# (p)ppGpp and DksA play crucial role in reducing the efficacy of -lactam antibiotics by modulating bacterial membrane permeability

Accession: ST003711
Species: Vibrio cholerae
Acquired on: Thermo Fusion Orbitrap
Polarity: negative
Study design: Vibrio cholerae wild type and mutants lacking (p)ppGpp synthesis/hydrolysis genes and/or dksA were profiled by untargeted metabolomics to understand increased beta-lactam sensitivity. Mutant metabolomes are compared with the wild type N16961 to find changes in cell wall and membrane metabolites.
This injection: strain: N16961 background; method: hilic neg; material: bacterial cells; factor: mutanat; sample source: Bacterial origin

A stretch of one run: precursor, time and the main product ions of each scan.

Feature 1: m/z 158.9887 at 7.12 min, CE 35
    59.0135   100
    61.0178   5
    60.0169   3

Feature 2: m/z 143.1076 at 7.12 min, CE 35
    59.0135   100
    143.1074   2

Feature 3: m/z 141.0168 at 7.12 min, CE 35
    59.0135   100

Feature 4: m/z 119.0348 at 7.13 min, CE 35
    59.0135   100

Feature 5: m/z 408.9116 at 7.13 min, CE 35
    59.0135   100
    156.9905   65
    311.1700   2

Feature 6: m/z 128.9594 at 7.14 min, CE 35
    53.1413   100
    91.2493   91
    67.1481   84
    99.4090   81
    111.2493   79
    52.7901   77
    56.6612   74
    83.9272   74

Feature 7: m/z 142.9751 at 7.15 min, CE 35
    59.0135   100

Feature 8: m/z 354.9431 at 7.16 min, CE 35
    59.0135   100
    156.9905   31
    158.9885   7
    114.9799   6
    60.9928   2

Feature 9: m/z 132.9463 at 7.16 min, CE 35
    59.0135   100
    125.8317   9
    52.0040   8
    84.0501   8
    112.9920   7

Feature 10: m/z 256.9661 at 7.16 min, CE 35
    59.0135   100
    156.9905   3
    61.0178   3
    158.9885   2

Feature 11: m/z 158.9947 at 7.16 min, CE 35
    59.0135   100
    61.0178   5
    60.0168   2

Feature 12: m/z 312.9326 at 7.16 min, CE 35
    59.0135   100
    156.9902   6
    158.9883   5
    253.2169   4
    52.9964   3
    170.1667   2
    266.7357   2
    206.7659   2
    89.0479   2
    149.9707   2

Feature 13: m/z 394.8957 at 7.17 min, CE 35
    59.0135   100
    156.9904   35
    142.9747   22
    252.8923   3
    218.8806   2
    63.0749   2

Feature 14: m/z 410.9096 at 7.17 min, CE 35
    59.0135   100
    156.9906   56
    158.9885   21
    376.3221   4
    224.1022   4
    358.6689   4
    369.3021   4
    158.8587   4
    110.0018   3

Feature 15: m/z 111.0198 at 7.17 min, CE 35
    111.0195   100
    71.1008   30
    98.7131   30
    99.5192   29
    55.4047   29
    76.5815   28

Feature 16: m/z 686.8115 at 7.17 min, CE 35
    392.8796   100
    156.9905   82
    59.0135   67
    294.9027   46
    490.8564   7
    442.7715   2
    347.0962   2
    229.9745   2
    534.4406   2
    172.0540   2
    344.6584   2

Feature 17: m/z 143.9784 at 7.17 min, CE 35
    59.0135   100
    60.0169   22

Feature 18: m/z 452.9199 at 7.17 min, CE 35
    156.9905   100
    59.0135   95
    158.9885   7
    114.9799   4
    157.9939   3

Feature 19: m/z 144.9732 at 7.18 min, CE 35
    59.0135   100
    61.0176   5
    60.0167   4

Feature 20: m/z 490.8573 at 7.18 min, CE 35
    59.0135   100
    156.9905   84
    294.9025   38
    141.0164   4
    392.8811   3
    55.0016   3
    433.3513   3
    279.9960   2
    278.9929   2
    212.2281   2
    141.9402   2
    228.0423   2
    67.8888   2

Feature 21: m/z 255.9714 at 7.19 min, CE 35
    59.0135   100
    60.0169   23
    156.9905   3
    157.9938   2

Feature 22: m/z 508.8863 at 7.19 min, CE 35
    156.9905   100
    59.0135   78
    158.9884   21
    51.9289   8
    57.9832   8
    50.9545   8
    75.9077   7

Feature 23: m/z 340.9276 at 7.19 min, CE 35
    59.0135   100
    142.9748   44
    156.9906   15
    144.9729   5
    100.9642   5
    60.9927   4
    114.9797   3
    158.9882   3
    141.0167   2
    127.9083   2

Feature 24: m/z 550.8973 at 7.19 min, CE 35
    156.9905   100
    59.0135   58
    310.9332   5
    254.9679   4
    158.9887   3

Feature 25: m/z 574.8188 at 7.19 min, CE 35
    59.0135   100
    156.9904   79
    142.9746   53
    378.8651   43
    141.0164   38
    278.9280   29
    280.8871   27
    294.9024   26
    298.1410   17
    268.3321   15
    506.9014   15
    439.1665   14
    148.1949   14
    70.9301   14
    338.1384   14
    126.1415   14
    172.9227   13
    421.2409   13

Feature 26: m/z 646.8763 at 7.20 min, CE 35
    156.9903   100
    59.0135   44
    254.9671   15
    352.9458   9
    528.3914   5
    100.9593   5
    284.1513   4

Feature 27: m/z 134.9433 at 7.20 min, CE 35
    59.0134   100
    107.0357   28
    69.0227   22
    53.0341   21

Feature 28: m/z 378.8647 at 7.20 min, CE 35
    59.0135   100
    142.9746   32
    156.9902   18
    141.0165   17
    266.7901   10
    127.0008   10
    136.0951   9
    131.8783   9
    180.7910   9
    183.7979   9
    210.9134   9
    195.1927   9
    101.8882   9
    51.0710   8
    116.9593   8
    52.8926   8
    51.0696   7

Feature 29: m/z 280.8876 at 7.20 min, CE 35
    59.0135   100
    57.0867   9
    122.0257   9
    223.1189   8

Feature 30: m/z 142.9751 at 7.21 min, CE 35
    59.0135   100

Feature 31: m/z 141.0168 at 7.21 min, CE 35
    59.0135   100

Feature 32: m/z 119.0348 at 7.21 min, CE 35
    59.0135   100

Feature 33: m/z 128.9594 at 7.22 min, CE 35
    59.0133   100
    111.4385   100
    93.1706   82
    52.2020   79
    97.1596   79
    84.1778   79
    112.6062   78
    108.4887   76
    85.3849   75
    57.9436   74
    98.1530   74

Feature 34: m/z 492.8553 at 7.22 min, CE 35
    59.0135   100
    156.9902   76
    141.0163   45
    116.9721   37
    481.1362   20
    408.3398   20
    93.9144   17
    63.9099   16
    72.8750   16

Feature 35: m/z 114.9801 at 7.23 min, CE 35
    103.6920   100
    87.6034   94
    83.7207   86
    91.7201   81
    93.1287   79
    98.4442   78
    51.6251   76

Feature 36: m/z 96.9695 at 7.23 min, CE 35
    78.9587   100
    60.9927   5
    96.9691   3
    72.5033   3
    53.5667   3

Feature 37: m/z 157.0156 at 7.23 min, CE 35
    59.0135   100

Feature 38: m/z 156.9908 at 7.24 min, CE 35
    59.0135   100

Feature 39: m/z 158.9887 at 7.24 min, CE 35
    59.0135   100
    61.0178   5
    60.0168   3

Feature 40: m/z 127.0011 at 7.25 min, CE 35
    59.0135   100

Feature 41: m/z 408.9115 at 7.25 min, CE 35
    59.0134   100
    154.8616   65
    190.8462   58
    109.1102   48
    234.8742   48

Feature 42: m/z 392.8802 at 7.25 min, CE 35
    59.0134   100
    141.0164   49
    182.1612   32
    311.7336   29

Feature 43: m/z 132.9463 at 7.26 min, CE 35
    59.0135   100
    57.7953   49
    53.8734   47
    78.4038   45
    77.1151   43
    68.8144   41
    53.2676   40
    86.5695   39
    89.5557   38

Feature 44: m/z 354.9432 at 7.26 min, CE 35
    59.0135   100
    215.7694   91
    196.0870   81
    52.9016   80
    167.9328   77
    95.1039   74

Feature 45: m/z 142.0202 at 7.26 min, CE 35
    59.0135   100
    60.0169   20

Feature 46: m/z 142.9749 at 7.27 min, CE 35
    59.0135   100
    60.0169   30
    61.0177   22
    99.0060   5
    60.9928   2

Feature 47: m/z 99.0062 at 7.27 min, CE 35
    59.0135   100

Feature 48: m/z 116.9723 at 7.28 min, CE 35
    59.0135   100
    73.0434   8
    66.4175   8
    74.6133   8
    62.9349   7
    94.3208   6
    88.6605   6
    56.4234   6

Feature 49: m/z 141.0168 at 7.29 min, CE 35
    59.0135   100

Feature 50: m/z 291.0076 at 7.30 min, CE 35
    59.0135   100
    127.0009   72
    141.0165   36

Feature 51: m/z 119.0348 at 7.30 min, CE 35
    59.0135   100

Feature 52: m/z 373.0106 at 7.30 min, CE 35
    127.0009   100
    141.0165   77
    59.0135   67
    209.0040   5

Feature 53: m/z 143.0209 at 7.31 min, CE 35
    59.0135   100
    61.0177   33
    60.0168   18
    99.0060   5
    60.9928   2

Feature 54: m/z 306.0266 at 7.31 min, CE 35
    59.0135   100
    141.0165   46
    142.0198   26
    60.0168   20

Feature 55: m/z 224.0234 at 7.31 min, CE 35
    59.0135   100
    60.0169   34
    142.0199   12
    141.0165   11

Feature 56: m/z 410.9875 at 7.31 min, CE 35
    246.9808   100
    141.0165   61
    59.0135   41
    328.9839   14
    164.9777   5
    182.9879   3

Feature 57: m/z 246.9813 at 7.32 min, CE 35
    59.0135   100
    141.0165   28
    96.9689   3

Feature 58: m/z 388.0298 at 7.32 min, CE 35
    141.0166   100
    59.0135   70
    142.0199   35
    60.0169   11
    223.0197   3
    143.0206   3
    127.0010   2

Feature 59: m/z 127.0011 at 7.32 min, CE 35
    59.0135   100

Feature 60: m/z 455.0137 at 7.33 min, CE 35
    141.0165   100
    127.0009   97
    59.0135   48
    209.0040   12
    223.0196   8
    291.0071   7

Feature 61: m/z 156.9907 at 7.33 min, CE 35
    59.0135   100

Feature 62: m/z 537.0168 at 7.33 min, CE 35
    141.0165   100
    127.0009   76
    59.0135   30
    291.0071   20
    209.0040   16
    223.0195   13
    305.0226   11
    373.0102   2

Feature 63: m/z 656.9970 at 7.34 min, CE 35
    246.9809   100
    328.9839   65
    141.0165   53
    410.9868   46
    59.0135   19
    352.9452   7
    270.9421   6
    434.9484   4
    492.9908   3
    164.9776   2

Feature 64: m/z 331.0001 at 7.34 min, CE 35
    127.0009   100
    59.0135   69
    141.0165   53
    99.0058   5
    84.9902   3
    166.9929   3

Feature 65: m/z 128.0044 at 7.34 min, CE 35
    59.0135   100
    60.0169   16

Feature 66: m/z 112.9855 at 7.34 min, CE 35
    59.0134   100
    67.1720   62
    50.9818   55
    57.7855   54
    79.4209   53
    75.4043   46

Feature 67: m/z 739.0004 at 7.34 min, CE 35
    246.9808   100
    410.9868   65
    328.9838   65
    141.0165   43
    59.0135   14
    492.9898   11
    352.9447   4
    270.9421   3
    434.9486   3
    574.9935   2

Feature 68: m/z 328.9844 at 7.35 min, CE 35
    59.0135   100
    141.0165   79
    246.9808   46
    164.9778   6
    63.0295   3
    51.0605   2
    79.9498   2
    65.9349   2

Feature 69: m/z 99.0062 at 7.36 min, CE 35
    59.0135   100

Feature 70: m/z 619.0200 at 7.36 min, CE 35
    141.0165   100
    127.0009   60
    59.0135   25
    291.0070   23
    305.0227   15
    223.0196   13
    209.0040   12
    373.0099   8
    387.0252   4

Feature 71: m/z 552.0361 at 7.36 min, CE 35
    141.0165   100
    59.0135   28
    142.0198   22
    223.0196   14
    305.0227   11
    246.9808   10
    306.0261   9
    328.9838   8
    224.0230   6
    60.0169   3
    410.9871   3

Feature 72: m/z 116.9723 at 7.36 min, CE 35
    59.0135   100
    73.0290   11
    57.9821   8
    52.0834   7

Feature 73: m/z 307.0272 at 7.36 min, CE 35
    59.0135   100
    141.0165   44
    143.0206   23
    61.0177   21
    60.0169   10
    142.0198   9
    127.0008   4

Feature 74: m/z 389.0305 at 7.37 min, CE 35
    141.0165   100
    59.0135   75
    143.0207   25
    142.0199   17
    61.0178   9
    60.0169   7
    127.0008   6
    223.0198   3
    99.0060   2
